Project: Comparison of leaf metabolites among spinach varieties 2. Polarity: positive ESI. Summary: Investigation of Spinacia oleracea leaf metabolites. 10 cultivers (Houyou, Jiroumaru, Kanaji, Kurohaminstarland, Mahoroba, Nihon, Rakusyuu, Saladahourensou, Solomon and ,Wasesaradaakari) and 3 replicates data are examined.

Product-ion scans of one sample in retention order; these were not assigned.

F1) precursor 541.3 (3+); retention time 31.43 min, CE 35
     Mass     Abund
===================
    736.8       100
    491.6        16
    509.9        10
    525.9         6
    737.5         4
    680.3         4
    498.0         4
    583.1         2
    482.3         2
    525.3         2
    405.1         1
    626.4         1
   1222.7         1
    456.2         1

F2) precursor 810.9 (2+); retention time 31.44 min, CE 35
     Mass     Abund
===================
    736.6       100
    679.8        31
    680.5        23
   1164.5        20
    788.1        19
    722.7        12
   1165.5        11
    666.1        10
    737.5         9
   1221.6         8
    793.1         6
   1065.5         5
   1066.6         5
    794.0         5

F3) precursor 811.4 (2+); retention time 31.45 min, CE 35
     Mass     Abund
===================
    737.0       100
    680.2        64
    736.3        47
    788.3        25
    666.2        22
    681.0        20
   1164.6        19
   1165.6        18
    722.7        16
    793.4        10
   1066.6         9
    801.7         9
   1065.6         9
   1222.6         8

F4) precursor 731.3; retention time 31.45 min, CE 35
     Mass     Abund
===================
    699.2       100
    608.2        14
    576.1         9
    655.2         6
    681.2         4
    613.2         3
    595.3         2
    645.2         2
    445.2         2
    564.3         2
    385.2         1
    299.3         1
    460.3         1
    448.3         1

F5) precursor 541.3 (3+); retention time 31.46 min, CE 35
     Mass     Abund
===================
    736.8       100
    491.6        15
    509.8        11
    737.4         9
    525.9         5
    498.0         5
    680.3         4
    583.0         3
    482.2         3
    529.4         2
    453.9         2
    456.2         1

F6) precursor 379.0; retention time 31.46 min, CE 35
     Mass     Abund
===================
    311.0       100
    310.0        29

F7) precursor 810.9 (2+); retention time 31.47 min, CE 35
     Mass     Abund
===================
    736.6       100
    680.1        47
   1164.5        18
    788.2        18
    737.4        11
   1165.5        10
   1065.5         8
    666.5         8
    723.0         7
    793.3         7
   1222.6         6
    665.8         6
    722.4         6
    681.0         5

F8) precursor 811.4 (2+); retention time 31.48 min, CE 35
     Mass     Abund
===================
    736.8       100
    680.2        56
    737.5        27
    788.3        20
   1165.5        15
    681.0        14
    722.8        14
   1164.6        14
    666.6        13
    794.1         9
   1066.5         8
    789.1         8
    801.7         7
    728.1         6

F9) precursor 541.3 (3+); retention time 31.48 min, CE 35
     Mass     Abund
===================
    736.7       100
    737.4        15
    509.8        14
    491.4        11
    525.8         5
    680.3         5
    497.8         4
    482.1         3
    583.2         3
    626.2         2
    453.9         1

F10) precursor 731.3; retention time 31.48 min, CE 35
     Mass     Abund
===================
    699.2       100
    608.2        15
    576.2         8
    613.3         4
    681.2         4
    655.3         3
    595.3         2
    563.1         2
    687.3         2
    385.2         2
    448.3         2
    564.3         1
    645.3         1
    299.3         1

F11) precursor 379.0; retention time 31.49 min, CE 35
     Mass     Abund
===================
    311.0       100
    310.1        37

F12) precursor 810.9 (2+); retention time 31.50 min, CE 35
     Mass     Abund
===================
    736.6       100
    680.6        31
    679.8        29
    788.1        16
   1164.6        15
    722.7        13
    737.5        11
   1221.5         9
   1165.6         7
   1065.5         7
    666.4         7
    665.8         7
    793.1         7
    788.9         6

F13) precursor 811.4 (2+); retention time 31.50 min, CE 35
     Mass     Abund
===================
    736.7       100
    680.5        45
    737.4        29
    788.3        19
    679.9        17
   1165.6        14
    666.2        13
   1164.6        12
    723.0        11
    789.2         8
   1222.7         7
    794.0         6
   1065.7         6
    793.2         6

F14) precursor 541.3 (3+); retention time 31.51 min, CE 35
     Mass     Abund
===================
    736.8       100
    491.5        13
    510.0        12
    680.3         6
    737.4         6
    525.7         4
    498.1         3
    482.2         2
    456.4         2
    626.4         1
    583.4         1
    582.7         1
    484.1         1

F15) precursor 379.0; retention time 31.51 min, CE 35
     Mass     Abund
===================
    311.0       100
    310.0        32

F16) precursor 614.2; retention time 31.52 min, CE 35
     Mass     Abund
===================
    596.9       100
    591.0        80
    400.3        77
    452.4        63
    596.2        56
    567.3        53
    451.5        52
    558.5        38
    399.2        33
    539.8        32
    557.6        28
    457.2        28
    397.4        28
    448.4        27

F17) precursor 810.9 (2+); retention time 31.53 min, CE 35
     Mass     Abund
===================
    736.5       100
    680.1        49
    788.1        21
   1164.6        15
    737.4        13
    666.1        12
    722.6        12
   1165.5        10
   1065.5         7
   1221.5         6
    681.0         5
    793.4         5
    994.5         4
   1222.6         4

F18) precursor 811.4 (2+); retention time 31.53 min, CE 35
     Mass     Abund
===================
    736.7       100
    680.5        38
    737.5        24
    788.2        21
    679.8        19
    722.8        15
   1165.5        13
    666.2        11
   1164.6        11
    728.1         9
    789.0         7
   1065.5         7
    793.3         6
   1222.6         6

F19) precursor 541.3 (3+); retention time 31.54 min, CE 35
     Mass     Abund
===================
    736.8       100
    491.6         9
    509.9         7
    525.9         7
    680.2         5
    737.4         5
    498.1         3
    583.3         3
    456.3         2
    626.4         1
    475.1         1

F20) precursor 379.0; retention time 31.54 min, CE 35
     Mass     Abund
===================
    311.0       100
    310.0        30

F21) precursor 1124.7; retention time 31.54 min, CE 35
     Mass     Abund
===================
   1066.6       100
   1065.6        58
   1106.7        24
   1105.7        13
    995.6         6
    994.6         5
   1038.7         4
   1096.7         3
   1095.6         2
    864.6         2
    863.5         2
   1037.8         2
    899.7         2
   1062.8         2

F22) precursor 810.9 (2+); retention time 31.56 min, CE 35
     Mass     Abund
===================
    736.3       100
    737.0        93
    679.8        47
    680.4        46
   1164.5        28
    666.1        20
   1065.5        17
    722.4        16
    723.2        16
   1165.5        16
    788.6        16
    787.8        15
    793.0        11
   1221.5        10

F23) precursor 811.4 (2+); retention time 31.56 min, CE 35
     Mass     Abund
===================
    736.7       100
    680.2        45
    737.6        20
    788.2        17
   1165.6        15
    722.7        13
   1164.6        13
    681.1        13
    666.5         9
   1065.5         8
    789.0         6
    801.8         6
    793.9         6
   1222.5         6

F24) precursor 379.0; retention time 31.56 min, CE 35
     Mass     Abund
===================
    311.0       100
    310.2        39

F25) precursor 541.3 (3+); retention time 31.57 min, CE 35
     Mass     Abund
===================
    736.8       100
    491.5        16
    737.4        11
    525.8         8
    509.8         8
    680.2         6
    498.2         4
    582.9         3
    454.0         2
    626.4         2
    510.5         1
    738.1         1
    482.3         1
    808.5         1

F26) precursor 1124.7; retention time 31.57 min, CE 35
     Mass     Abund
===================
   1066.6       100
   1065.7        88
   1106.7        28
   1105.7        21
    995.6         8
    994.6         7
   1038.7         4
   1096.8         4
   1095.7         3
   1037.7         2
    863.6         2
    898.6         2
   1067.6         2
    864.7         2

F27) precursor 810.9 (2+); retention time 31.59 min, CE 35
     Mass     Abund
===================
    736.6       100
    679.8        25
    680.5        19
   1164.5        15
    666.1        13
    788.0        10
    722.7        10
   1165.6         8
    737.4         8
    788.6         7
   1221.6         7
   1065.6         6
    793.1         6
    801.6         4

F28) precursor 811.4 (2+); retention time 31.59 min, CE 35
     Mass     Abund
===================
    736.7       100
    680.2        50
    737.5        28
    788.3        18
    681.0        14
   1165.5        14
    666.1        12
    723.2        11
    793.5        10
   1164.5        10
    802.0         9
    789.0         7
   1222.5         7
    728.0         7

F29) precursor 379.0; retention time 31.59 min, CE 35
     Mass     Abund
===================
    311.0       100
    310.0        32

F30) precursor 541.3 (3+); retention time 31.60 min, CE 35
     Mass     Abund
===================
    736.8       100
    491.5        14
    509.9        10
    525.9         8
    680.2         5
    737.4         4
    583.0         3
    498.2         3
    482.3         2
    497.6         2
    626.3         1
    524.9         1
    456.2         1

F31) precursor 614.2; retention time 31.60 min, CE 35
     Mass     Abund
===================
    596.5       100
    399.5        47
    566.6        39
    450.1        33
    398.4        28
    451.3        26
    400.8        26
    196.2        25
    567.6        22
    591.4        22
    582.5        18
    581.4        17
    539.1        17
    550.5        16

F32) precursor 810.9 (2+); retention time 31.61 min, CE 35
     Mass     Abund
===================
    736.4       100
    737.0        81
    680.1        76
   1164.5        29
    788.1        28
    722.7        20
   1165.6        17
   1065.5        12
    793.5        12
    665.9        12
    666.6        11
   1221.6        11
    801.8         8
    792.9         7

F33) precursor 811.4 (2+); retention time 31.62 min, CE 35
     Mass     Abund
===================
    736.7       100
    680.5        45
    737.6        31
   1165.6        15
    788.7        14
   1164.6        14
    679.8        13
    666.2        13
    723.1        10
    788.0         9
    793.9         9
   1222.6         7
   1066.5         7
   1065.5         6

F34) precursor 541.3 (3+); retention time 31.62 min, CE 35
     Mass     Abund
===================
    736.9       100
    491.6        13
    510.0         8
    525.7         6
    680.3         4
    583.1         2
    498.4         2
    497.7         2
    456.4         2
    626.4         1
    404.9         1
    482.3         1
    738.2         1
   1066.6         1

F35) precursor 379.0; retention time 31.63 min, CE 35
     Mass     Abund
===================
    311.0       100
    310.1        34

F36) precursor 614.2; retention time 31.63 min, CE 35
     Mass     Abund
===================
    596.2       100
    452.4        37
    581.8        36
    399.4        26
    400.3        22
    456.5        21
    591.5        21
    467.3        20
    549.2        18
    604.8        17
    451.2        17
    401.4        17
    597.0        17
    415.2        16

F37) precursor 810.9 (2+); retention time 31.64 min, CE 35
     Mass     Abund
===================
    737.0       100
    736.3        95
    680.2        84
   1164.5        30
    788.1        27
    722.7        26
    666.1        22
   1165.6        15
   1221.6        11
    793.7        10
   1065.5        10
   1066.4         9
    994.5         8
    727.8         8

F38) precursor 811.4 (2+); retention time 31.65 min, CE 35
     Mass     Abund
===================
    736.7       100
    680.1        45
    737.5        20
    788.2        17
   1164.5        12
   1165.5        12
    722.6        11
    681.0         9
    793.7         8
    666.5         7
    801.8         7
   1065.5         6
    789.0         6
   1222.5         5

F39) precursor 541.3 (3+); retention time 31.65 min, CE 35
     Mass     Abund
===================
    736.8       100
    491.5        14
    737.4        13
    509.9        10
    525.8         6
    680.2         5
    497.9         3
    482.2         2
   1222.7         2
    529.5         1
    456.3         1
    583.1         1
    808.3         1
    809.5         1

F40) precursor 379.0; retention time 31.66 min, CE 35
     Mass     Abund
===================
    311.0       100
    310.0        28

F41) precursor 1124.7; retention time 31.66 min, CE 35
     Mass     Abund
===================
   1066.6       100
   1065.6        58
   1106.7        24
   1105.8        14
    995.6         6
    994.7         5
   1038.7         4
   1096.7         4
   1095.7         2
   1037.6         2
    864.6         2
    863.5         2
    899.6         1
   1067.6         1

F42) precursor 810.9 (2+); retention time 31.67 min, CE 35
     Mass     Abund
===================
    736.4       100
    737.0        88
    680.1        86
   1164.5        31
    788.1        28
    722.6        25
   1165.5        16
   1065.5        13
   1221.6        12
    666.6        12
    793.2        11
   1222.6         9
    727.6         9
    680.9         9

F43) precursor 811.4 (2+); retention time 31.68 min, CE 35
     Mass     Abund
===================
    736.7       100
    680.5        39
    737.5        28
    679.9        22
    788.6        16
    722.7        15
    666.1        14
   1164.6        12
   1165.6        12
    723.5         7
    787.8         7
   1222.5         6
   1066.5         6
    727.9         6

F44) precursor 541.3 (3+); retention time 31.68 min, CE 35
     Mass     Abund
===================
    736.9       100
    491.6        10
    509.8         9
    525.9         7
    680.2         4
    498.4         2
    482.3         2
    583.1         2

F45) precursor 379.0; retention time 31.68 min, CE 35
     Mass     Abund
===================
    311.0       100
    310.0        33

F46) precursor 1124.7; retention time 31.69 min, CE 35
     Mass     Abund
===================
   1066.6       100
   1065.6        37
   1106.7        24
   1105.6         9
    995.6         6
   1096.7         4
    994.6         3
   1038.7         3
   1067.7         2
   1037.7         2
   1062.8         2
    864.6         1
    949.7         1
    899.6         1

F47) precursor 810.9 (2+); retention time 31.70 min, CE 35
     Mass     Abund
===================
    736.6       100
    680.1        44
    788.4        21
   1164.5        18
    722.7        18
    737.5        13
   1165.6         9
    793.2         9
   1065.5         8
   1221.5         7
    681.0         7
    665.8         7
    666.5         6
    727.9         6

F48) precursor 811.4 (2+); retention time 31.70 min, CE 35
     Mass     Abund
===================
    737.1       100
    736.3        50
    680.6        39
    679.8        26
    788.2        18
   1165.6        17
    722.8        15
   1164.6        15
    666.1        13
    793.7        13
   1222.6        10
    789.1         8
    728.0         7
   1065.5         7

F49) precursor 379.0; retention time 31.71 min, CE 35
     Mass     Abund
===================
    311.0       100
    310.1        38

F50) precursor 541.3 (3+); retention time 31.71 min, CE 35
     Mass     Abund
===================
    736.7       100
    491.6        13
    509.9         9
    737.4         8
    525.9         6
    680.2         6
    498.1         3
    482.3         2
    524.9         2
    456.5         2
    582.7         1
    454.0         1
    405.2         1
    583.3         1

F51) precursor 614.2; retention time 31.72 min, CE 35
     Mass     Abund
===================
    467.3       100
    596.6        41
    567.0        15
    451.2        14
    399.4        11
    482.3         8
    530.4         7
    452.3         7
    595.4         6
    580.4         6
    588.8         6
    400.3         5
    566.2         5
    450.2         5

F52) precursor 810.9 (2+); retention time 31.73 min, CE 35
     Mass     Abund
===================
    736.3       100
    737.0        87
    679.9        57
    680.5        40
   1164.5        28
    788.1        27
    722.6        22
    666.1        19
   1165.6        19
    793.2        17
   1221.6        12
    728.1        11
   1065.5        10
    801.7         9

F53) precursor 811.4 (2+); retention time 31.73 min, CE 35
     Mass     Abund
===================
    736.8       100
    680.2        46
    737.7        25
   1165.6        17
    788.3        16
    681.0        13
    722.9        13
    666.2        13
   1164.6        12
    789.1         8
    794.1         8
   1222.6         8
   1066.5         7
    802.0         6

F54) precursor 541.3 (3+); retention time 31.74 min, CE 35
     Mass     Abund
===================
    736.7       100
    491.6        14
    737.4        10
    509.8         7
    680.2         5
    525.8         5
    498.3         2
    510.5         2
    626.3         2
    482.2         2
    497.7         2

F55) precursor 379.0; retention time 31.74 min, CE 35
     Mass     Abund
===================
    311.0       100
    310.1        40

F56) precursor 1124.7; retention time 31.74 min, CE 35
     Mass     Abund
===================
   1066.6       100
   1065.6        56
   1106.6        25
   1105.6        14
    995.6         7
    994.6         5
   1096.7         4
   1038.7         4
   1095.6         2
    864.6         2
   1037.7         2
    863.4         1
   1067.7         1
    898.6         1

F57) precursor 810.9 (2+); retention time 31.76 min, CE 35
     Mass     Abund
===================
    736.3       100
    737.0        91
    679.9        64
    680.5        40
   1164.5        33
    788.2        28
    666.0        23
   1065.6        15
   1221.6        14
    723.1        13
   1165.5        13
    722.5        10
    792.9        10
    793.7         9

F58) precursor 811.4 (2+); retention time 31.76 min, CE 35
     Mass     Abund
===================
    737.1       100
    680.2        54
    736.4        36
    788.2        21
   1165.6        17
   1164.5        13
    722.7        13
    666.4        13
    680.9        11
    793.7        10
   1065.5         7
    788.9         7
   1066.5         7
   1222.7         7

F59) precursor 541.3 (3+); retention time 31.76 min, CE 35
     Mass     Abund
===================
    736.8       100
    491.6        15
    509.8        10
    737.5         9
    525.8         4
    680.2         3
    583.2         3
    498.0         3
    456.2         2
    510.6         1
    475.0         1
    482.4         1
    626.4         1
   1222.7         1

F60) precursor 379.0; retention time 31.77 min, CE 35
     Mass     Abund
===================
    311.0       100
    310.1        32
